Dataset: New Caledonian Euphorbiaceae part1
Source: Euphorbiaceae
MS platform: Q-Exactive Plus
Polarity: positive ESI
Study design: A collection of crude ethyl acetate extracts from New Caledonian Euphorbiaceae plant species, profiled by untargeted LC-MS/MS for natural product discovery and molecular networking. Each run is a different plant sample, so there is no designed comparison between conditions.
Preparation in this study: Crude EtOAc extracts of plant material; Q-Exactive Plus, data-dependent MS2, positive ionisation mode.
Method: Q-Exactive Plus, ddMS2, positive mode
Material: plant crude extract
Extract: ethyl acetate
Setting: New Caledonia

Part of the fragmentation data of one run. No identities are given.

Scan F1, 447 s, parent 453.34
#Product m/z	Height
81.071	48
95.087	100
107.087	69
109.102	64
119.087	60
121.102	60
135.118	49
175.150	76
177.166	54
189.166	73

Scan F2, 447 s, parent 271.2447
#Product m/z	Height
81.071	45
95.087	60
105.071	47
107.087	42
109.102	62
121.103	41
133.102	45
147.118	52
149.134	38
271.244	100

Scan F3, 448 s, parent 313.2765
#Product m/z	Height
57.035	29
57.071	100
67.055	16
69.071	20
71.087	75
81.071	26
83.087	20
85.102	41
95.087	34
109.102	19

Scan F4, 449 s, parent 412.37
#Product m/z	Height
81.071	48
95.087	100
107.086	44
109.102	63
121.102	44
135.118	48
149.133	34
161.133	31
175.149	46
189.165	39

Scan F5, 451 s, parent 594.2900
#Product m/z	Height
447.220	5
460.229	14
461.236	16
462.241	7
492.258	4
505.225	8
533.260	100
534.263	60
535.267	8
594.285	55

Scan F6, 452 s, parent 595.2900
#Product m/z	Height
448.224	5
460.227	5
461.233	16
462.239	13
506.228	7
533.262	8
534.263	100
535.266	41
536.270	4
595.288	37

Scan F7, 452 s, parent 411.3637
#Product m/z	Height
69.071	80
81.071	74
83.086	53
95.086	100
107.086	56
109.102	78
121.102	55
133.102	51
135.117	48
161.133	50

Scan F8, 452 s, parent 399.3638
#Product m/z	Height
81.071	81
95.086	100
107.086	53
109.065	50
109.102	63
121.102	45
133.102	51
135.117	51
159.117	63
161.133	44

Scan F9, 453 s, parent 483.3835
#Product m/z	Height
81.070	15
95.086	30
109.101	18
121.101	17
135.117	19
189.164	73
201.164	19
219.174	100
405.313	15
423.325	25

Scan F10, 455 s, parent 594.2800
#Product m/z	Height
63.959	4
447.220	5
460.230	12
461.236	17
462.241	6
505.224	7
533.260	100
534.263	62
535.267	8
594.285	57

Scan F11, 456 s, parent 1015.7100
#Product m/z	Height
83.012	28
95.087	3
149.134	3
459.329	18
460.329	3
475.359	19
476.362	2
493.369	2
519.350	100
520.353	21

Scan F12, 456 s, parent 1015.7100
#Product m/z	Height
83.012	37
95.087	3
149.134	2
459.329	19
460.333	8
475.360	17
476.362	9
519.350	100
520.353	48
521.357	8

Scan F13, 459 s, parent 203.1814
#Product m/z	Height
95.087	36
105.071	29
107.087	17
109.102	27
119.087	58
121.102	17
133.102	73
147.118	92
161.134	43
203.181	100

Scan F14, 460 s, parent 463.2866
#Product m/z	Height
81.071	1
95.087	1
107.087	2
131.048	7
355.228	84
356.231	14
463.286	100

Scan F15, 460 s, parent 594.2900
#Product m/z	Height
447.220	3
460.229	10
461.236	15
462.240	6
492.259	3
505.223	5
533.260	100
534.263	65
535.267	10
594.285	24

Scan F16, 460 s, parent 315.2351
#Product m/z	Height
57.071	21
69.071	100
81.071	14
83.087	23
93.071	24
95.087	17
107.087	23
121.102	17
149.134	17
315.235	96

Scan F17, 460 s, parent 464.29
#Product m/z	Height
95.087	4
109.103	4
131.048	8
173.134	5
187.149	4
217.161	6
355.228	100
356.231	51
357.234	6
464.289	78

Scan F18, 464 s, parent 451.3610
#Product m/z	Height
95.087	91
107.087	44
109.102	49
133.102	49
175.149	58
189.165	63
201.165	100
203.181	45
391.339	60
392.342	46

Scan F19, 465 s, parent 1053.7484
#Product m/z	Height
119.087	6
175.150	8
189.165	36
217.160	8
249.187	5
277.182	12
467.356	100
468.359	17
527.377	32
528.381	6

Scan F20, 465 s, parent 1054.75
#Product m/z	Height
119.087	6
175.150	9
189.165	41
190.169	7
217.160	9
277.182	13
467.356	100
468.359	45
527.378	30
528.381	15

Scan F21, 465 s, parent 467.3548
#Product m/z	Height
95.087	16
107.087	11
121.102	13
177.165	23
189.165	14
203.145	32
217.160	26
271.207	11
407.334	14
467.356	100

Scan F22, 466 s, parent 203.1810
#Product m/z	Height
95.087	35
105.071	23
107.087	21
109.102	22
119.087	44
133.102	58
147.118	58
161.097	23
161.134	29
203.181	100

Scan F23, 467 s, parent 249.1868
#Product m/z	Height
95.087	19
107.087	13
109.102	13
119.087	21
121.102	12
133.102	24
147.118	21
189.165	14
203.181	100
204.184	14

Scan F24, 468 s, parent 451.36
#Product m/z	Height
95.087	100
107.087	55
109.102	51
119.087	76
133.102	55
175.150	74
189.165	79
201.165	80
203.181	53
391.339	88

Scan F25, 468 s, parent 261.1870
#Product m/z	Height
119.087	15
131.087	18
133.102	21
145.102	31
159.118	48
173.134	21
191.108	92
201.165	100
202.169	15
229.161	23

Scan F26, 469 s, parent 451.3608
#Product m/z	Height
95.087	100
107.087	55
109.102	54
119.087	68
147.118	55
175.150	73
189.165	80
201.165	69
203.181	57
391.339	53

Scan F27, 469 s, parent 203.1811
#Product m/z	Height
95.087	38
105.071	26
107.087	20
109.102	25
119.087	42
121.102	16
133.102	59
147.118	68
161.134	35
203.181	100

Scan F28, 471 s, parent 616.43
#Product m/z	Height
81.071	1
95.087	1
291.122	1
361.165	1
499.379	1
597.416	2
598.421	1
616.431	100

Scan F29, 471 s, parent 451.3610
#Product m/z	Height
81.071	54
95.087	100
107.087	57
109.102	55
119.087	67
121.102	62
175.149	59
189.165	85
201.165	88
391.340	87

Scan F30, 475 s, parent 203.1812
#Product m/z	Height
95.087	34
105.071	24
107.087	18
109.102	25
119.087	39
121.102	14
133.102	60
147.118	57
161.134	29
203.181	100

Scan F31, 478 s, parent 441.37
#Product m/z	Height
57.071	68
69.071	77
81.070	58
83.086	64
95.086	100
109.102	79
121.101	63
135.117	50
203.180	69
204.183	68

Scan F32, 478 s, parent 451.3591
#Product m/z	Height
95.086	32
119.086	28
133.101	30
147.117	27
159.117	24
189.164	59
201.164	64
203.180	100
215.179	27
391.336	25

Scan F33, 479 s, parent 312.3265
#Product m/z	Height
57.071	16
60.045	9
69.071	3
71.086	11
85.102	7
88.076	4
102.092	14
116.107	10
130.123	4
312.326	100

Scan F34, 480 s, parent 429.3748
#Product m/z	Height
57.071	28
69.071	62
81.071	41
83.086	55
95.086	51
97.065	100
97.102	29
107.086	29
109.065	85
109.102	43

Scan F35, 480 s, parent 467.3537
#Product m/z	Height
81.071	11
95.086	15
109.102	12
121.102	9
135.117	10
147.081	14
203.144	100
204.147	10
217.160	10
467.358	9

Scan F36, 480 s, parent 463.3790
#Product m/z	Height
57.071	87
69.071	58
71.087	68
83.087	39
85.102	36
137.061	44
139.076	44
177.092	100
179.072	51
445.371	47

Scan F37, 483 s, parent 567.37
#Product m/z	Height
93.071	56
105.071	51
107.087	51
119.087	92
121.102	52
133.102	64
145.102	100
157.102	50
159.118	49
507.348	70

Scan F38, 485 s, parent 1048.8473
#Product m/z	Height
144.103	16
236.151	100
237.154	7
456.372	31
474.383	74
475.386	13
480.372	14
498.383	25
736.614	23
737.617	8

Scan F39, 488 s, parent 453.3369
#Product m/z	Height
69.071	10
81.071	9
95.086	21
107.086	9
109.102	9
121.102	8
133.102	8
189.165	11
203.181	17
453.336	100

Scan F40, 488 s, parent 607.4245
#Product m/z	Height
95.086	1
117.034	2
145.029	31
146.032	2
177.055	100
178.059	6
460.229	2
461.234	3
547.273	15
548.276	4

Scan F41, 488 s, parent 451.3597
#Product m/z	Height
81.071	48
95.087	80
133.102	55
149.134	52
163.149	59
175.149	62
189.165	67
201.165	100
203.181	53
391.339	94

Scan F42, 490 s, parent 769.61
#Product m/z	Height
58.066	13
144.103	18
162.113	7
218.140	7
236.151	100
237.154	14
456.371	13
457.375	6
474.382	24
475.385	11

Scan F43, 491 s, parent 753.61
#Product m/z	Height
58.066	8
144.102	18
236.149	100
237.152	14
456.368	19
457.371	9
474.378	42
475.382	19
478.352	8
496.363	15

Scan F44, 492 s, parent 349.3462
#Product m/z	Height
55.055	38
57.071	49
67.055	44
69.070	100
81.070	72
83.086	95
95.086	80
97.101	80
109.101	55
111.117	31

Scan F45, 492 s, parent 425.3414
#Product m/z	Height
81.070	31
95.086	100
107.086	28
109.101	43
121.101	39
135.117	30
149.132	22
175.148	26
407.330	30
425.340	56

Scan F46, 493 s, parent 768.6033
#Product m/z	Height
58.066	10
144.102	19
162.113	6
236.150	100
237.153	7
402.249	10
456.370	17
474.380	36
475.383	7
640.480	11

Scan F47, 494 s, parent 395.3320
#Product m/z	Height
57.071	20
69.071	100
70.074	10
81.071	13
83.086	28
95.086	11
98.097	7
109.102	10
159.117	7
213.165	8

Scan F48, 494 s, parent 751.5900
#Product m/z	Height
58.066	9
144.102	20
236.150	100
237.153	11
456.370	22
457.373	6
474.380	48
475.384	13
496.365	9
512.360	11

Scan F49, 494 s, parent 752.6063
#Product m/z	Height
58.066	8
144.102	20
236.149	100
237.152	16
456.368	22
457.371	9
474.378	46
475.381	20
478.352	8
496.362	15

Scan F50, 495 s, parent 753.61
#Product m/z	Height
58.066	8
144.102	19
236.149	100
237.153	18
456.368	20
457.372	10
474.379	43
475.382	23
478.352	9
496.363	14

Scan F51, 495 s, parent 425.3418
#Product m/z	Height
81.070	33
95.086	47
107.086	25
109.101	44
121.101	27
123.117	20
133.101	25
135.117	23
149.132	21
425.340	100

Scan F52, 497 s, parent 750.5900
#Product m/z	Height
58.066	8
144.102	19
236.149	100
237.152	6
456.368	26
474.379	54
475.382	10
494.346	8
512.358	23
750.587	9

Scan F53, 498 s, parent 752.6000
#Product m/z	Height
58.066	9
144.102	20
236.149	100
237.152	22
456.368	19
457.371	11
474.379	38
475.382	25
496.362	10
513.362	9

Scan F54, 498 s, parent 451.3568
#Product m/z	Height
95.086	96
107.086	57
119.086	79
147.117	53
175.148	86
189.164	79
201.164	92
203.179	57
295.242	59
391.336	100

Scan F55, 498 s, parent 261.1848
#Product m/z	Height
119.086	14
133.101	18
145.101	26
149.023	22
159.117	34
173.132	16
191.107	70
201.164	100
202.167	15
229.159	20

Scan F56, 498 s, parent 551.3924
#Product m/z	Height
63.964	2
63.968	7
81.071	2
95.086	2
225.146	19
349.235	100
350.239	12
381.261	44
382.264	7
551.393	26

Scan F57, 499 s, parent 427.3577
#Product m/z	Height
69.071	81
81.070	88
83.086	77
95.086	100
107.086	58
109.101	90
121.101	51
135.117	42
175.112	45
191.107	44

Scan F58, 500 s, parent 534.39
#Product m/z	Height
69.070	1
81.070	1
95.086	2
107.086	1
117.034	3
145.028	40
146.032	5
149.059	2
177.055	100
178.058	17

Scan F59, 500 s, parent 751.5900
#Product m/z	Height
58.066	9
144.102	20
236.149	100
237.153	14
456.369	20
457.372	8
474.379	44
475.383	18
512.359	17
513.362	9

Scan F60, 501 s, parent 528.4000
#Product m/z	Height
63.906	3
81.070	1
89.060	1
95.086	2
97.102	2
107.086	1
125.096	1
189.164	1
243.120	3
528.396	100

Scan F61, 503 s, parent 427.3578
#Product m/z	Height
57.071	49
69.071	73
81.070	64
83.086	53
95.086	100
109.101	65
145.101	44
147.117	57
159.117	48
165.091	52

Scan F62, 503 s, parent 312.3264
#Product m/z	Height
57.071	10
69.071	3
71.086	6
74.061	4
83.086	3
85.102	3
88.076	17
102.092	11
116.107	3
312.326	100

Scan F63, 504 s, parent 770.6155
#Product m/z	Height
58.066	15
59.074	7
144.102	19
162.113	9
218.139	11
236.149	100
260.150	9
332.171	8
456.369	19
474.379	34

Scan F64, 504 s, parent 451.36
#Product m/z	Height
81.071	68
95.086	96
109.102	63
121.102	55
163.149	56
175.148	55
189.164	75
201.164	100
203.180	53
391.337	86

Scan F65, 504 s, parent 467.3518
#Product m/z	Height
67.055	8
81.071	13
95.086	14
107.086	10
109.102	16
121.102	10
149.133	10
177.164	16
189.164	8
467.353	100

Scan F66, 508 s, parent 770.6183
#Product m/z	Height
58.066	11
144.102	17
236.150	100
237.153	7
402.250	13
456.370	21
474.381	46
475.384	9
498.380	7
640.480	19

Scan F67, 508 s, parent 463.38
#Product m/z	Height
57.071	60
69.071	34
71.086	50
81.071	23
83.086	31
85.102	27
95.086	25
97.102	21
127.076	46
139.076	100

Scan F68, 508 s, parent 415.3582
#Product m/z	Height
57.071	42
71.086	38
81.071	85
83.086	40
95.086	100
97.102	46
109.102	50
175.112	58
397.347	54
415.358	79

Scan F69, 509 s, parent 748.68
#Product m/z	Height
60.046	86
74.061	100
81.071	27
95.087	30
109.102	18
121.102	16
282.281	23
283.285	17
300.292	17
711.653	17

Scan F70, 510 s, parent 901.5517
#Product m/z	Height
499.215	22
501.233	17
527.211	15
529.226	21
545.221	100
546.224	26
555.206	8
573.216	36
574.219	9
605.242	9

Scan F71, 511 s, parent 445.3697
#Product m/z	Height
57.071	74
69.071	100
71.086	64
81.071	69
83.086	68
95.086	78
107.086	52
109.102	50
165.092	83
445.370	74

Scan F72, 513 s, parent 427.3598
#Product m/z	Height
55.055	25
57.071	13
69.071	37
71.086	9
81.071	16
83.086	100
95.086	7
97.102	13
107.086	5
427.358	9

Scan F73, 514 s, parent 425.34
#Product m/z	Height
55.055	25
57.070	17
69.070	38
81.070	18
83.086	100
95.086	12
97.101	14
107.085	9
109.101	10
137.059	10

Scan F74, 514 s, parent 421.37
#Product m/z	Height
57.071	41
69.070	50
71.086	38
81.070	35
83.086	44
95.086	42
97.101	30
109.101	33
139.075	100
403.357	30

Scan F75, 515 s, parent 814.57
#Product m/z	Height
81.070	2
447.218	4
461.233	7
462.237	5
507.277	9
508.279	4
534.262	23
535.269	100
536.273	52
537.275	6

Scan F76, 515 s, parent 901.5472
#Product m/z	Height
499.213	21
501.230	17
517.223	7
527.207	15
529.223	20
545.218	100
546.221	23
573.213	34
574.216	9
605.239	7

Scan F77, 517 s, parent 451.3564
#Product m/z	Height
81.071	57
95.087	84
109.102	56
149.134	57
163.149	70
175.150	60
189.165	75
201.165	88
203.181	60
391.339	100

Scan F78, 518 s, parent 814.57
#Product m/z	Height
435.258	3
447.221	5
461.238	8
462.242	6
507.282	8
508.282	4
534.267	24
535.275	100
536.278	51
537.281	6

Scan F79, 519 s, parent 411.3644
#Product m/z	Height
69.071	53
81.071	100
83.086	39
93.071	43
95.086	83
105.071	43
107.086	42
109.102	46
157.102	48
159.118	40

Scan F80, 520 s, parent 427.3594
#Product m/z	Height
57.071	48
69.071	62
71.086	54
81.070	88
83.086	59
95.086	74
109.102	50
135.117	59
137.060	100
427.358	49

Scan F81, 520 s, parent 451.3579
#Product m/z	Height
64.030	64
81.070	75
95.086	87
107.086	60
109.101	59
121.101	62
175.148	73
189.164	68
201.164	85
391.336	100

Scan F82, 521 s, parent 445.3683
#Product m/z	Height
57.071	62
69.071	87
71.087	53
81.071	48
83.087	71
95.087	48
97.102	52
109.102	30
139.076	100
165.092	55

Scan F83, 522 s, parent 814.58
#Product m/z	Height
435.257	3
447.221	4
461.237	8
462.241	5
507.282	9
508.285	4
534.268	24
535.275	100
536.278	52
537.280	6

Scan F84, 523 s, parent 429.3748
#Product m/z	Height
57.071	47
69.071	57
71.087	51
81.071	96
95.086	100
97.102	37
109.102	49
175.113	54
411.365	47
429.375	90

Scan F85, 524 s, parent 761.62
#Product m/z	Height
58.066	9
60.082	3
144.103	17
162.113	5
236.151	100
237.154	14
480.371	20
481.375	10
498.382	35
499.385	18

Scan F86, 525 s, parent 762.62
#Product m/z	Height
58.066	10
144.103	18
236.151	100
237.154	37
238.156	7
480.371	11
481.375	18
498.382	19
499.385	34
500.388	11

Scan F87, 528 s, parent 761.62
#Product m/z	Height
58.066	9
60.081	3
144.102	17
162.112	5
236.149	100
237.153	14
480.369	18
481.372	10
498.379	32
499.383	15

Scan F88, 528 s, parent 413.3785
#Product m/z	Height
81.070	65
95.086	100
107.086	37
109.102	91
121.102	39
123.117	46
137.133	54
149.132	54
163.148	55
177.164	39

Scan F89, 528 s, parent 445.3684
#Product m/z	Height
57.071	72
69.071	62
71.086	47
83.086	48
97.102	33
137.060	100
139.075	34
151.075	40
165.091	39
177.091	35

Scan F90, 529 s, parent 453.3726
#Product m/z	Height
95.086	19
109.101	16
119.085	15
133.101	18
147.117	12
189.163	41
191.179	17
201.163	13
203.179	100
204.183	12

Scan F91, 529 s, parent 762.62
#Product m/z	Height
58.066	10
144.102	19
236.149	100
237.152	37
238.154	7
480.368	10
481.371	20
498.378	19
499.381	35
500.385	13

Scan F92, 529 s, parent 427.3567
#Product m/z	Height
55.055	23
57.071	18
69.070	33
71.086	11
81.070	13
83.086	100
95.086	10
97.101	12
109.101	7
165.091	10

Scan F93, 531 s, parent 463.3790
#Product m/z	Height
57.071	39
69.071	45
71.086	27
83.086	26
137.060	26
139.076	50
165.055	27
177.091	100
179.071	25
445.369	35

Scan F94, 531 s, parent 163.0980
#Product m/z	Height
54.035	83
81.045	63
95.061	7
97.077	8
107.086	9
121.064	9
122.072	100
136.087	51
140.082	7
163.098	88

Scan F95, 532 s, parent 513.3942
#Product m/z	Height
95.086	39
107.086	22
109.102	22
119.086	35
121.102	26
133.102	23
135.117	21
189.164	47
191.180	52
203.180	100

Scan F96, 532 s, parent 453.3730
#Product m/z	Height
95.086	39
107.086	18
109.102	22
119.086	32
133.101	25
147.117	19
149.133	17
189.164	47
191.180	19
203.180	100

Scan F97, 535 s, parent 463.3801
#Product m/z	Height
57.071	36
69.070	39
71.086	29
83.086	32
137.060	51
139.075	43
177.091	100
179.070	38
417.373	29
445.367	26

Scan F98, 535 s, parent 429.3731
#Product m/z	Height
57.071	24
64.063	15
71.086	19
95.086	13
149.096	13
163.112	16
165.091	100
177.091	14
191.107	16
205.123	12

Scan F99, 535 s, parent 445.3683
#Product m/z	Height
57.071	50
69.071	74
71.086	32
81.070	45
83.086	59
95.086	43
97.102	44
107.086	29
109.102	28
139.076	100

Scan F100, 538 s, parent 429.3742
#Product m/z	Height
57.071	25
69.071	17
71.086	22
85.102	13
95.086	16
149.096	14
163.112	15
165.091	100
177.091	14
191.107	17

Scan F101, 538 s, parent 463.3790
#Product m/z	Height
57.071	39
69.071	37
71.086	25
83.086	33
97.102	25
137.060	26
139.076	52
165.055	25
177.091	100
445.367	35

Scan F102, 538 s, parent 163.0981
#Product m/z	Height
54.035	85
81.045	62
95.061	11
107.086	8
121.064	11
121.102	3
122.072	100
135.104	3
136.087	52
163.098	95

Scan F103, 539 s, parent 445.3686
#Product m/z	Height
57.071	75
69.071	89
71.086	46
81.071	41
83.086	70
95.086	45
97.102	45
139.076	76
165.092	100
177.092	69

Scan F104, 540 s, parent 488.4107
#Product m/z	Height
57.071	13
71.086	12
81.070	5
85.102	7
149.096	7
165.091	100
166.094	8
177.091	14
191.107	6
205.123	5

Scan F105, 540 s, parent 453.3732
#Product m/z	Height
95.086	34
107.086	21
109.102	22
119.086	32
121.101	21
133.101	27
147.117	21
189.164	56
191.180	25
203.180	100

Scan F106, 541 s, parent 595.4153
#Product m/z	Height
93.071	63
105.070	56
107.086	61
119.086	100
121.102	60
131.086	58
133.102	48
145.102	72
157.102	51
173.133	45

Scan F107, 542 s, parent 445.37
#Product m/z	Height
57.071	50
69.071	55
71.087	35
83.087	47
95.087	34
97.102	37
139.076	27
165.092	100
178.100	27
203.108	38

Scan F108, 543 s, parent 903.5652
#Product m/z	Height
494.270	14
503.246	35
507.242	12
521.257	24
546.223	12
565.247	37
566.251	10
581.278	100
582.282	25
625.267	9

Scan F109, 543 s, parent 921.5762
#Product m/z	Height
519.241	19
537.252	26
549.252	27
565.247	100
566.250	24
583.257	31
593.241	53
594.244	14
625.268	40
643.279	17

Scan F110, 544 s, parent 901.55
#Product m/z	Height
499.213	19
501.231	15
517.224	14
527.209	15
529.224	16
545.219	100
546.222	23
573.214	56
574.216	13
605.240	18

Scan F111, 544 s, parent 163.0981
#Product m/z	Height
54.035	75
63.997	10
81.045	56
95.061	11
107.086	9
121.064	8
122.072	100
135.104	5
136.087	54
163.098	95

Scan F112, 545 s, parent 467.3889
#Product m/z	Height
81.071	63
95.086	100
107.086	71
109.102	98
119.086	42
121.101	80
123.117	54
135.117	76
149.132	44
189.164	50

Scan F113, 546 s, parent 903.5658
#Product m/z	Height
494.269	16
503.245	32
507.240	12
521.257	23
533.258	9
565.246	33
566.251	10
580.271	9
581.278	100
582.281	25

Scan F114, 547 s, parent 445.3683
#Product m/z	Height
57.071	65
69.071	100
71.086	54
81.070	52
83.086	77
95.086	46
97.102	62
139.075	81
151.076	45
165.091	71

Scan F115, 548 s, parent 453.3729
#Product m/z	Height
81.070	23
89.060	28
95.086	40
119.086	26
121.101	24
135.117	22
147.117	22
187.037	23
189.164	48
203.180	100

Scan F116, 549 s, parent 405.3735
#Product m/z	Height
57.071	54
71.086	40
83.086	35
139.075	100
151.112	35
167.107	49
181.122	76
195.138	75
209.153	55
405.374	53

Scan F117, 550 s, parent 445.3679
#Product m/z	Height
57.071	53
69.071	75
71.086	43
81.070	31
83.086	53
97.102	35
151.076	70
165.091	100
197.045	59
203.107	44

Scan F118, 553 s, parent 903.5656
#Product m/z	Height
503.245	62
521.255	36
533.257	21
537.251	87
538.257	100
539.262	21
547.233	20
565.245	65
566.249	18
593.277	21
